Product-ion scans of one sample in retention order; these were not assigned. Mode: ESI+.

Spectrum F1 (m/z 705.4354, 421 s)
strong (>30%): 705.4387 703.4795
medium (5-30%): 702.4174 177.0969 702.7491 703.5426 229.1999 703.4133 607.3443 420.2435 703.3792 133.0773 301.1371 331.1798

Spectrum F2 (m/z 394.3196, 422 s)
strong (>30%): 394.3202
medium (5-30%): 134.0878 323.2357 322.2313
weak (<5%): 173.0012 158.9834 181.0417 186.9639 184.9953 144.9863 98.9539 336.8661 217.8671 272.9316

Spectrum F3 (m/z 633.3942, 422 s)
strong (>30%): 633.3967
medium (5-30%): 133.0792 199.1892 228.1517 631.4343 144.0639 375.1701 631.3779 622.3774 563.3485 195.0972 283.1495 630.4277 329.1852

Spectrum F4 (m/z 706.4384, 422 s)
strong (>30%): 706.4404
medium (5-30%): 133.0742 495.2277 199.0826 684.0795 703.4148 703.4797 551.2964 704.4874 432.2513 177.1007 199.1912 607.3524 371.2085

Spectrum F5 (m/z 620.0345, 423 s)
strong (>30%): 539.9703 477.9563
medium (5-30%): 557.9806 475.9618 393.9441 455.9580 331.9287 415.9441 540.9719 351.9365 413.9498 333.9313 125.9826 290.9064

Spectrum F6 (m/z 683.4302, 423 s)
strong (>30%): 683.4357
medium (5-30%): 133.0770 144.0615 680.5172 337.7203 459.2664 375.2069 184.8789 206.1409 660.6292 182.1107 245.1317 639.7381 662.7377

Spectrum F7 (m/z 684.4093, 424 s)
strong (>30%): 684.4080
medium (5-30%): 682.4136 257.2216 682.8531 682.7377 682.0566 681.9177 513.7653 301.1503 643.7658 133.0704 205.1327 370.7287 580.4803

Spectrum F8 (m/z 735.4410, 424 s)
strong (>30%): 735.4402
medium (5-30%): 733.4478 733.4055 732.4144 199.1871 732.7502 732.0850 250.1617 117.0789 687.7204 383.2401 678.0511 338.1434 453.2561

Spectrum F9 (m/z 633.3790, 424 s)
strong (>30%): 633.3806
medium (5-30%): 630.0347 184.8713 133.0787 221.1382 168.0335 509.5120 306.1205 144.0700 233.1573 257.2216 460.2383 309.1851 327.1663

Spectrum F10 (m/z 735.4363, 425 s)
strong (>30%): 735.4339
medium (5-30%): 732.7489 732.4124 133.0734 733.4499 732.0838 733.0684 733.7444 199.0735 171.1598 704.4385 158.9478 135.0883 315.2141

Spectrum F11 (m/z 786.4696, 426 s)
strong (>30%): 786.4681
medium (5-30%): 284.7813 784.4724 784.8010 425.4969 243.2085 329.1671 762.9458 438.2564 133.0720 400.3405 703.3996 199.1886 383.9161

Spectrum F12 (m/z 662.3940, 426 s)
strong (>30%): 662.3931
medium (5-30%): 495.2137 199.0721 308.1956 659.3682 655.6290 621.9713 317.1638 151.0729 639.6860 489.2697 149.0746 660.4372 311.2600

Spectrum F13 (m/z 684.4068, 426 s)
strong (>30%): 684.4062
medium (5-30%): 682.4108 141.1484 639.3668 682.0576 682.7336 229.2039 147.0849 199.1875 133.0727 329.1624 475.2417 537.2972 175.1195

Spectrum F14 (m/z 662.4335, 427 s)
strong (>30%): 662.4343
medium (5-30%): 177.1079 517.3495 495.2496 621.9998 659.4207 199.1972 525.2964 659.4861 250.1689 639.4146 508.6649 117.0843 311.2908

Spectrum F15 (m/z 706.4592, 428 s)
strong (>30%): 706.4601
medium (5-30%): 703.5092 702.7674 703.1038 191.1207 704.5020 144.0688 175.1221 703.4380 704.1177 381.2827 682.7749 540.3180 679.4330

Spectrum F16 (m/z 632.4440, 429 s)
strong (>30%): 632.4418 177.1135
medium (5-30%): 629.5080 314.8555 124.0810 391.2033 592.3646 462.0655 199.2045 298.1459 436.8572 425.1881 481.8295 490.7937

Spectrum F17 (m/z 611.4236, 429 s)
strong (>30%): 611.4235
medium (5-30%): 133.0880 609.4152 609.7392 193.0145 134.0908 609.5046 608.5386 140.0317 234.0411 231.1384 477.7627 599.1376 486.2728

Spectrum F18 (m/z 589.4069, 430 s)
strong (>30%): 589.4105
medium (5-30%): 586.0637 199.1988 587.4474 565.5909 249.1790 191.0168 177.1091 357.2235 382.7532 311.1207 403.2267 587.5529 122.0654

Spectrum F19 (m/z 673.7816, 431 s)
strong (>30%): 673.7841 205.1393 161.1187 331.2101
medium (5-30%): 103.0738 117.0895 447.2902 661.4493 168.1310 654.0826 146.0917 177.1111 115.0748 291.2003

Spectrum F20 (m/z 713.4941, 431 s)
strong (>30%): 713.4957
medium (5-30%): 265.1926 199.0943 711.4206 711.5006 169.0834 387.2541 475.2901 143.1086 307.1051 235.1723 205.1396 688.1255 316.2749

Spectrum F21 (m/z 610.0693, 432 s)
strong (>30%): 610.0663 563.3734 199.2090 523.6215 133.0844 117.0913 608.5302
medium (5-30%): 207.7872 331.2077 528.9752 605.8509 177.1133 294.2116 607.1384

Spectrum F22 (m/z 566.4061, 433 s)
strong (>30%): 566.4058 564.4943
medium (5-30%): 431.3047 231.0521 508.7546 310.3112 167.0861 458.3808 177.1196 135.9677 564.7117 271.9388 200.0075 281.1612

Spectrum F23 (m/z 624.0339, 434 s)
strong (>30%): 622.0291
medium (5-30%): 540.0048 558.0153 477.9891
weak (<5%): 393.9708 624.0315 455.9863 475.9943 413.9763 331.9523 478.9930 415.9720 541.0068 289.9450

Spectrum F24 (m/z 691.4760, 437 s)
strong (>30%): 691.4812
medium (5-30%): 133.0856 191.1292 141.1615 587.3575 618.1343 401.2808 232.1350 229.1253 513.2976 668.1063 416.7779 532.6295 144.0757

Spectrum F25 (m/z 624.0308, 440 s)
strong (>30%): 622.0289
medium (5-30%): 540.0063 477.9875
weak (<5%): 475.9924 558.0157 624.0299 393.9692 415.9712 455.9864 331.9536 541.0059 413.9749 351.9577 457.9818

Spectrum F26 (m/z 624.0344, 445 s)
strong (>30%): 622.0284
medium (5-30%): 540.0055
weak (<5%): 558.0153 477.9888 393.9696 475.9914 624.0316 455.9856 413.9742 331.9529 541.0081 415.9708 351.9598 289.9433

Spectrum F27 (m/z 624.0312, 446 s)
strong (>30%): 622.0289
medium (5-30%): 540.0055 477.9883
weak (<5%): 558.0153 455.9858 393.9687 624.0345 475.9942 541.0047 413.9741 415.9710 331.9535 289.9409 351.9580

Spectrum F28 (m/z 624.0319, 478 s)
strong (>30%): 622.0289
medium (5-30%): 540.0049
weak (<5%): 477.9883 558.0143 393.9698 475.9921 624.0323 455.9866 331.9517 415.9710 413.9760 541.0065 351.9590

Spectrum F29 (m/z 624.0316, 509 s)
strong (>30%): 622.0284
medium (5-30%): 540.0042 477.9877
weak (<5%): 558.0127 475.9911 455.9848 393.9686 413.9744 624.0311 415.9695 541.0059 331.9522 351.9578 457.9803

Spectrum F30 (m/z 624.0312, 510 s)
strong (>30%): 622.0286
medium (5-30%): 540.0052 477.9869
weak (<5%): 558.0150 475.9916 393.9696 455.9859 624.0309 413.9747 415.9706 331.9526 541.0062 289.9432 351.9588

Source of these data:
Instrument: maXis
Run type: blank
Method: aqueous extract, maXis
Project: Human dataset
MassIVE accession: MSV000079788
